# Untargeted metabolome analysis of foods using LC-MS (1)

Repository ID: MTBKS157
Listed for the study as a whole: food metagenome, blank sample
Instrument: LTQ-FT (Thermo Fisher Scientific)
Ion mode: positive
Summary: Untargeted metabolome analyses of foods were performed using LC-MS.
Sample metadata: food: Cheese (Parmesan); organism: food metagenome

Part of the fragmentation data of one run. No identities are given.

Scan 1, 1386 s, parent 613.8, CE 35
Large (>30%) | 349.7; 394.3; 448.1; 498.6; 571.3; 580.3
Medium (10-30%) | 314.1; 427.2; 432.3; 442.9; 481.0; 484.1; 543.5; 595.1

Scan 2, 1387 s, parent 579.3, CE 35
Large (>30%) | 417.3; 459.4; 543.4; 561.4
Medium (10-30%) | 356.2; 418.4; 448.4; 460.4; 466.3; 526.4; 544.4; 562.5
Small (<10%) | 225.1; 283.1; 319.3; 357.3; 358.2; 377.1; 398.3; 399.3; 400.4; 424.2; 430.4; 431.5; 436.3; 437.3; 441.4; 449.3; 467.5; 484.4; 485.4; 490.5; 495.4; 508.4; 525.3

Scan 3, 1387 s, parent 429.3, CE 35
Large (>30%) | 215.1
Medium (10-30%) | 231.1; 412.3
Small (<10%) | 244.1; 266.0; 289.0; 298.5; 365.2; 366.5; 383.4; 384.0; 384.9

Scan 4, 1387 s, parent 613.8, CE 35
Large (>30%) | 239.9; 370.4; 564.0; 578.3
Small (<10%) | 325.4

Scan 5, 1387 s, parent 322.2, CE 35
Large (>30%) | 305.3; 306.3
Medium (10-30%) | 264.2; 288.1
Small (<10%) | 115.0; 140.1; 157.1; 158.1; 175.1; 176.2; 190.1; 191.2; 263.2; 279.1; 289.3; 314.2

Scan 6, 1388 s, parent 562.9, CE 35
Large (>30%) | 472.3; 490.4; 544.3
Medium (10-30%) | 239.0; 267.9; 328.4; 340.2; 341.1; 348.3; 353.2; 397.2; 434.1; 471.4; 522.4; 545.4
Small (<10%) | 215.3; 244.1; 246.2; 311.9; 345.3; 359.3; 377.3; 393.4; 415.1; 426.9; 434.9; 446.1; 461.2; 473.3; 489.3; 519.4; 521.2; 529.5; 554.3

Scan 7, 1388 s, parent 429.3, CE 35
Large (>30%) | 215.1
Medium (10-30%) | 376.6
Small (<10%) | 244.0; 250.1; 295.6; 366.2; 385.7; 411.1; 414.1; 419.6

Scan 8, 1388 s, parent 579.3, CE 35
Large (>30%) | 417.4; 459.3; 543.4; 561.4
Medium (10-30%) | 356.1; 436.4; 448.3; 460.4; 466.3; 484.2; 526.4; 544.5; 562.5
Small (<10%) | 319.2; 338.2; 357.2; 398.4; 400.3; 401.4; 412.5; 418.4; 429.9; 431.3; 437.3; 441.3; 449.3; 467.3; 478.1; 485.1; 490.5; 495.3; 502.2; 508.4; 525.6; 527.5; 545.6

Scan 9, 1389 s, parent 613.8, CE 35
Large (>30%) | 222.0; 352.4; 394.4; 426.3; 447.9; 458.4; 466.3; 467.3; 577.8; 595.3; 596.7
Medium (10-30%) | 194.0; 244.1; 415.4; 484.2; 497.9

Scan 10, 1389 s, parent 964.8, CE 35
Large (>30%) | 616.3; 619.0; 854.9
Medium (10-30%) | 645.2; 689.2; 719.3; 729.3; 785.8
Small (<10%) | 595.5

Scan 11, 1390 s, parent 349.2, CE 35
Large (>30%) | 331.1; 332.1
Medium (10-30%) | 150.0
Small (<10%) | 200.1; 314.2

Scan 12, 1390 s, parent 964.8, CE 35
Large (>30%) | 717.8; 862.2; 881.8; 889.8
Medium (10-30%) | 646.2

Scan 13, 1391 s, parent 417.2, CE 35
Large (>30%) | 203.1; 286.1; 304.3; 400.4
Medium (10-30%) | 269.2; 399.2
Small (<10%) | 157.1; 173.0; 185.0; 227.2; 241.2; 243.3; 287.1; 288.2; 289.2; 293.7; 312.2; 358.2; 381.3

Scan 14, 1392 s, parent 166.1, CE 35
Large (>30%) | 120.0
Small (<10%) | 149.0

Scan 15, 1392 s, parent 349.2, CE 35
Large (>30%) | 331.3; 332.2
Small (<10%) | 150.0; 200.0

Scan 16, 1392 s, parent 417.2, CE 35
Large (>30%) | 203.1; 304.3; 400.4
Medium (10-30%) | 269.2; 286.3; 399.3
Small (<10%) | 140.2; 157.0; 185.1; 227.0; 241.1; 260.7; 287.3; 289.5; 358.2; 381.4; 382.3; 398.7; 408.1

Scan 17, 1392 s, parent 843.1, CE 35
Large (>30%) | 465.4; 522.2; 613.3; 623.6; 688.4; 696.2; 771.0; 786.8
Medium (10-30%) | 583.7; 616.4

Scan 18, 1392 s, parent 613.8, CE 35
Large (>30%) | 439.4; 448.4; 458.3; 468.0; 480.9; 524.5; 568.1; 577.2; 584.1
Medium (10-30%) | 244.3; 345.0; 429.4; 523.2; 534.1
Small (<10%) | 194.1; 399.3; 550.1

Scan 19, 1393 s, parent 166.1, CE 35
Large (>30%) | 119.9
Small (<10%) | 148.9

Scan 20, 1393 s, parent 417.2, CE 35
Large (>30%) | 203.1; 304.3; 400.4
Medium (10-30%) | 286.2; 399.2
Small (<10%) | 139.9; 157.1; 173.2; 227.1; 241.2; 269.2; 287.2; 357.9; 407.9; 409.0

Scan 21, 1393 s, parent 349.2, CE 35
Large (>30%) | 331.2; 332.2
Medium (10-30%) | 150.0
Small (<10%) | 200.0; 340.4

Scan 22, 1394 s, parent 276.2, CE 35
Large (>30%) | 201.0
Small (<10%) | 173.1

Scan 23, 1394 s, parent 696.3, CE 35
Large (>30%) | 678.2
Medium (10-30%) | 452.3; 475.3; 530.0; 532.2
Small (<10%) | 272.9; 329.1; 384.4; 429.4; 492.9; 623.5; 631.5; 652.1; 678.9

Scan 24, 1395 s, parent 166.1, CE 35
Large (>30%) | 120.0
Small (<10%) | 148.9

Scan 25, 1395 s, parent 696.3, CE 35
Large (>30%) | 678.3
Medium (10-30%) | 452.4; 474.8; 493.1; 620.6; 660.9
Small (<10%) | 382.0; 458.2; 475.4; 549.4; 552.1; 630.2; 666.7; 679.3

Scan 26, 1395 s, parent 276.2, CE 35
Large (>30%) | 201.0
Small (<10%) | 173.1

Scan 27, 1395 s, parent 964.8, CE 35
Large (>30%) | 777.7; 783.7; 854.4; 902.9
Medium (10-30%) | 294.0; 410.9; 617.6; 672.5; 750.4; 817.5; 921.4

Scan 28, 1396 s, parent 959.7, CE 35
Large (>30%) | 499.4; 593.6; 597.5; 916.8; 923.1; 941.2
Medium (10-30%) | 764.3; 771.3; 943.3

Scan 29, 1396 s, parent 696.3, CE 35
Large (>30%) | 475.2; 493.4; 678.3
Medium (10-30%) | 290.2; 434.2; 481.9
Small (<10%) | 221.9; 371.4; 452.6; 476.2; 508.0; 530.7; 631.7; 661.5; 677.7

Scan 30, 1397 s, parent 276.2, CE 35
Large (>30%) | 201.0
Small (<10%) | 173.2
